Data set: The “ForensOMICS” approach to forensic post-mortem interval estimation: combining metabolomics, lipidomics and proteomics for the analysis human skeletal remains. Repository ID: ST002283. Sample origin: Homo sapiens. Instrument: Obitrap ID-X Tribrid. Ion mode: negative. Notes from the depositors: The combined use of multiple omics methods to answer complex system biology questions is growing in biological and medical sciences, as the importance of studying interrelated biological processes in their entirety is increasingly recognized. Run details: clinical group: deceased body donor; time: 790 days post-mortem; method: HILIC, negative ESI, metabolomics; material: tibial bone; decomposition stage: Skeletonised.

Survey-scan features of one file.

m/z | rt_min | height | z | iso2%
708.612 | 9.55 | 9.3e4 | - | -
637.587 | 9.55 | 6.7e4 | 1 | -
799.592 | 9.55 | 4.1e4 | - | -
714.549 | 9.55 | 3.2e4 | - | -
751.499 | 9.55 | 3.2e4 | - | -
790.476 | 9.55 | 2.5e4 | - | -
799.427 | 9.55 | 2.3e4 | - | -
847.686 | 9.56 | 2.6e4 | - | -
512.876 | 9.57 | 2.7e4 | - | -
534.282 | 9.57 | 2.4e4 | - | -
699.587 | 9.58 | 4.8e4 | - | -
683.505 | 9.58 | 4.5e4 | - | -
857.673 | 9.58 | 3.1e4 | - | -
721.609 | 9.58 | 2.7e4 | - | -
524.849 | 9.58 | 2.6e4 | - | -
583.882 | 9.58 | 2.5e4 | - | -
714.840 | 9.58 | 2.5e4 | - | -
710.822 | 9.58 | 2.4e4 | - | -
916.671 | 9.58 | 2.2e4 | - | -
672.570 | 9.59 | 9.6e4 | 1 | -
759.521 | 9.59 | 9.4e4 | - | -
731.613 | 9.59 | 7.3e4 | 1 | -
782.610 | 9.59 | 6.8e4 | 1 | -
743.613 | 9.59 | 6.5e4 | - | -
794.610 | 9.59 | 5.0e4 | - | -
642.834 | 9.59 | 3.1e4 | - | -
386.860 | 9.59 | 2.4e4 | - | -
559.306 | 9.59 | 2.3e4 | - | -
748.598 | 9.59 | 2.2e4 | - | -
953.691 | 9.59 | 2.1e4 | - | -
766.576 | 9.60 | 1.0e5 | - | -
767.567 | 9.60 | 6.2e4 | 1 | -
668.613 | 9.60 | 3.9e4 | - | -
745.429 | 9.60 | 2.1e4 | - | -
885.703 | 9.61 | 1.0e5 | 1 | -
720.572 | 9.61 | 9.9e4 | - | -
694.589 | 9.61 | 4.8e4 | - | -
686.507 | 9.61 | 3.0e4 | - | -
1061.828 | 9.61 | 2.3e4 | - | -
887.461 | 9.61 | 2.3e4 | - | -
1042.657 | 9.63 | 2.9e4 | - | -
697.408 | 9.63 | 2.7e4 | - | -
703.444 | 9.63 | 2.6e4 | - | -
832.450 | 9.63 | 2.2e4 | - | -
1193.606 | 9.64 | 5.5e4 | 1 | -
760.524 | 9.64 | 4.9e4 | - | -
876.678 | 9.64 | 4.7e4 | - | -
1183.577 | 9.64 | 3.3e4 | 1 | -
973.664 | 9.65 | 9.1e4 | 1 | 29
840.563 | 9.65 | 9.1e4 | 1 | -
1125.619 | 9.65 | 8.4e4 | 1 | 23
985.633 | 9.65 | 7.7e4 | 1 | 62
1053.619 | 9.65 | 5.5e4 | - | -
1047.602 | 9.65 | 3.4e4 | - | -
862.650 | 9.65 | 2.8e4 | - | -
630.558 | 9.65 | 2.6e4 | - | -
469.126 | 9.65 | 2.2e4 | - | -
583.213 | 9.65 | 2.1e4 | - | -
872.679 | 9.66 | 9.0e4 | 1 | -
808.624 | 9.66 | 8.2e4 | 1 | -
1131.636 | 9.66 | 6.7e4 | 1 | -
1041.653 | 9.66 | 3.3e4 | - | -
1121.608 | 9.66 | 3.2e4 | 1 | 54
852.603 | 9.66 | 3.0e4 | - | -
618.351 | 9.66 | 2.8e4 | - | -
872.730 | 9.66 | 2.7e4 | - | -
512.175 | 9.66 | 2.3e4 | - | -
1055.622 | 9.66 | 2.2e4 | - | -
998.683 | 9.67 | 3.1e4 | - | -
377.294 | 9.67 | 2.1e4 | - | -
494.150 | 9.68 | 2.3e4 | - | -
962.630 | 9.68 | 2.1e4 | - | -
963.634 | 9.69 | 2.8e4 | - | -
694.538 | 9.69 | 2.7e4 | - | -
939.627 | 9.69 | 2.3e4 | - | -
729.544 | 9.71 | 9.1e4 | 1 | -
712.643 | 9.71 | 7.8e4 | 1 | -
826.635 | 9.71 | 6.2e4 | 1 | -
839.620 | 9.71 | 3.2e4 | - | -
1020.753 | 9.71 | 3.1e4 | - | -
775.639 | 9.72 | 4.1e4 | 1 | -
858.573 | 9.72 | 3.6e4 | - | -
1046.702 | 9.72 | 2.8e4 | - | -
359.261 | 9.72 | 2.7e4 | - | -
778.592 | 9.72 | 2.4e4 | - | -
512.877 | 9.72 | 2.2e4 | - | -
406.305 | 9.73 | 2.3e4 | - | -
912.678 | 9.73 | 2.1e4 | - | -
482.870 | 9.74 | 2.2e4 | - | -
871.633 | 9.75 | 2.3e4 | - | -
830.535 | 9.76 | 6.0e4 | - | -
618.845 | 9.76 | 3.2e4 | - | -
704.808 | 9.76 | 2.8e4 | - | -
979.759 | 9.76 | 2.6e4 | - | -
398.885 | 9.76 | 2.4e4 | - | -
964.629 | 9.76 | 2.4e4 | - | -
844.797 | 9.76 | 2.3e4 | - | -
690.841 | 9.76 | 2.2e4 | - | -
681.506 | 9.77 | 9.5e4 | - | -
424.909 | 9.77 | 7.8e4 | - | -
